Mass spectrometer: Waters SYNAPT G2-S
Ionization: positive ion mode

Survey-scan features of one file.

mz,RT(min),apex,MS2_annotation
144.0659,10.89,3.1e4,
428.0355,10.89,2.1e4,
231.0976,10.89,1.8e4,
325.1127,10.89,1.5e4,
204.0867,10.89,9.7e3,
258.1343,10.89,8.4e3,
306.1543,10.95,7.9e5,
524.0564,10.95,5.4e4,
145.0500,10.95,4.0e4,
274.0921,10.95,3.5e4,
273.1078,10.95,2.4e4,
127.0392,10.95,1.8e4,
291.1185,10.95,1.8e4,
208.0603,10.95,1.8e4,
159.0766,10.95,1.7e4,
225.0868,10.95,1.7e4,
347.1556,10.95,1.4e4,
163.0603,10.95,1.1e4,
369.2126,11.04,5.0e4,
357.2126,11.04,4.4e4,
189.1599,11.04,2.9e4,
328.1113,11.04,2.5e4,
422.1253,11.04,1.9e4,
365.1051,11.10,1.3e6,
261.1443,11.10,1.1e6,C11H21N2O5+
344.1463,11.10,5.1e4,
550.1256,11.10,2.1e4,
203.0525,11.10,8.4e3,
348.0701,11.18,1.0e6,
370.0517,11.18,8.2e5,C10H14N5NaO7P+
136.0623,11.18,4.6e5,C5H6N5+
280.0917,11.18,7.7e4,
234.9977,11.18,3.7e4,
405.1470,11.18,3.3e4,
221.0185,11.18,3.2e4,
331.1108,11.18,9.4e3,
198.9741,11.24,2.2e5,
238.9665,11.24,1.9e5,
164.9302,11.24,1.5e5,
633.0060,11.24,1.3e5,
216.9847,11.24,1.0e5,
426.9902,11.24,8.3e4,
220.9559,11.24,8.2e4,
260.9482,11.24,4.9e4,
195.0028,11.24,4.2e4,
260.1714,11.24,3.6e4,
615.1736,11.24,3.0e4,
631.1473,11.24,2.5e4,
124.9377,11.24,1.4e4,
128.9537,11.33,1.8e5,
186.9120,11.33,8.0e4,
104.9927,11.33,3.1e4,
186.9953,11.33,2.0e4,
292.9590,11.33,1.3e4,
353.0918,11.33,1.2e4,
316.9199,11.39,4.6e4,
379.0832,11.39,3.9e4,
274.9096,11.39,3.5e4,
340.8811,11.39,3.1e4,
234.9172,11.39,2.8e4,
446.8449,11.39,2.0e4,
380.8731,11.39,1.9e4,
305.0836,11.39,1.9e4,
356.9124,11.39,1.6e4,
422.8838,11.39,1.5e4,
552.8086,11.39,1.3e4,
462.8760,11.39,1.2e4,
398.9218,11.39,1.2e4,
250.9485,11.39,1.0e4,
438.9147,11.39,1.0e4,
504.8863,11.39,9.5e3,
144.9275,11.39,9.1e3,
408.1461,11.39,8.9e3,
524.1755,11.39,8.9e3,
256.9792,11.45,6.7e4,
142.9482,11.45,4.9e4,
493.1623,11.45,2.8e4,
206.9401,11.45,1.6e4,
268.9143,11.45,1.3e4,
401.2127,11.53,2.2e4,
234.9974,11.60,6.7e4,
191.0766,11.60,1.7e4,
120.9664,11.60,1.4e4,
354.1385,11.60,1.2e4,
119.0106,11.60,8.5e3,
380.0944,11.68,2.2e5,
244.0789,11.68,4.7e4,
484.2746,11.68,2.1e4,
246.1557,11.68,9.7e3,
428.0354,11.74,5.4e5,
450.0171,11.74,2.2e5,
136.0620,11.74,9.6e4,
130.0865,11.74,2.3e4,
324.0443,11.74,1.6e4,
296.9528,11.74,1.5e4,
314.9631,11.74,1.3e4,
250.0928,11.74,1.3e4,
242.6415,11.74,8.4e3,
364.1207,11.83,8.6e5,C12H23NNaO10+
247.0934,11.83,9.2e3,
324.1285,11.89,6.6e5,C12H22NO9+
342.1390,11.89,4.8e5,
306.1180,11.89,4.0e5,
288.1074,11.89,2.3e5,C12H18NO7+
162.0763,11.89,1.3e5,
283.0186,11.89,9.7e4,
180.0868,11.89,7.9e4,
144.0657,11.89,7.8e4,
222.0971,11.89,6.1e4,
270.0969,11.89,6.1e4,
204.0867,11.89,5.0e4,
228.0866,11.89,4.7e4,
156.0658,11.89,3.9e4,
112.0509,11.89,3.8e4,
240.0864,11.89,3.4e4,
184.0733,11.89,3.3e4,
126.0553,11.89,2.7e4,
426.9902,11.89,1.5e4,
186.0762,11.89,1.5e4,
145.0499,11.89,1.5e4,
305.0002,11.89,1.3e4,
127.0393,11.89,1.3e4,
138.0550,11.89,1.2e4,
225.0867,11.89,9.2e3,
567.1952,11.95,6.4e4,
457.1672,11.95,5.2e4,
130.0502,11.95,4.1e4,
349.0700,11.95,3.1e4,
568.1885,11.95,3.0e4,
710.3559,11.95,1.4e4,
208.0602,11.95,8.8e3,
406.1443,12.03,9.3e4,C15H24N3O10+
425.2379,12.03,1.4e4,
273.1079,12.03,1.1e4,
148.0607,12.03,1.1e4,
640.0429,12.10,5.2e4,
422.2232,12.10,4.0e4,
258.1096,12.10,1.3e4,
450.0171,12.18,2.3e4,
685.1751,12.18,1.1e4,
428.0355,12.24,3.9e5,
508.0013,12.24,2.4e5,
566.1932,12.24,1.4e5,
304.1610,12.24,1.0e5,
283.0183,12.24,5.8e4,
812.4031,12.24,3.2e4,
416.2221,12.24,1.4e4,
833.4031,12.24,9.0e3,
465.9915,12.24,8.5e3,
633.2325,12.33,9.1e4,
664.7827,12.33,3.0e4,
615.2217,12.33,2.0e4,
471.1799,12.33,9.4e3,
584.1579,12.33,8.4e3,
272.1711,12.39,1.3e4,
775.2093,12.45,5.0e5,
635.1391,12.45,2.1e5,
348.0694,12.45,8.3e4,
757.1983,12.45,7.3e4,
379.1029,12.45,3.5e4,
797.1919,12.45,3.1e4,
848.3984,12.45,2.8e4,
346.0873,12.45,2.7e4,
813.1656,12.45,2.2e4,
789.3880,12.45,2.0e4,
613.1580,12.54,7.5e6,
484.1156,12.54,1.7e6,
355.0735,12.54,7.5e5,
538.1253,12.54,2.7e5,C18H28N5O10S2+
595.1466,12.54,2.3e5,
651.1128,12.54,2.0e5,
409.0835,12.54,1.8e5,
130.0502,12.54,1.6e5,
307.0825,12.54,1.6e5,
231.0432,12.54,1.3e5,
308.0886,12.54,7.8e4,
298.5690,12.54,5.6e4,
275.5663,12.54,4.5e4,
550.1254,12.54,4.0e4,
243.0431,12.54,2.8e4,
177.0329,12.54,2.5e4,
179.0486,12.54,2.1e4,
421.0835,12.54,2.1e4,
527.1567,12.60,2.0e6,
543.1307,12.60,1.8e6,
486.1802,12.60,1.0e5,
504.1905,12.60,7.4e4,
526.1720,12.60,4.2e4,
542.1460,12.60,3.9e4,
325.1123,12.60,2.7e4,
145.0498,12.60,1.8e4,
324.1281,12.60,1.8e4,
162.0763,12.60,1.8e4,
342.1386,12.60,1.4e4,
163.0602,12.60,1.2e4,
303.1767,12.60,1.0e4,
144.0656,12.60,8.8e3,
180.0877,12.68,3.1e4,
246.0971,12.68,1.5e4,
210.0888,12.68,8.9e3,
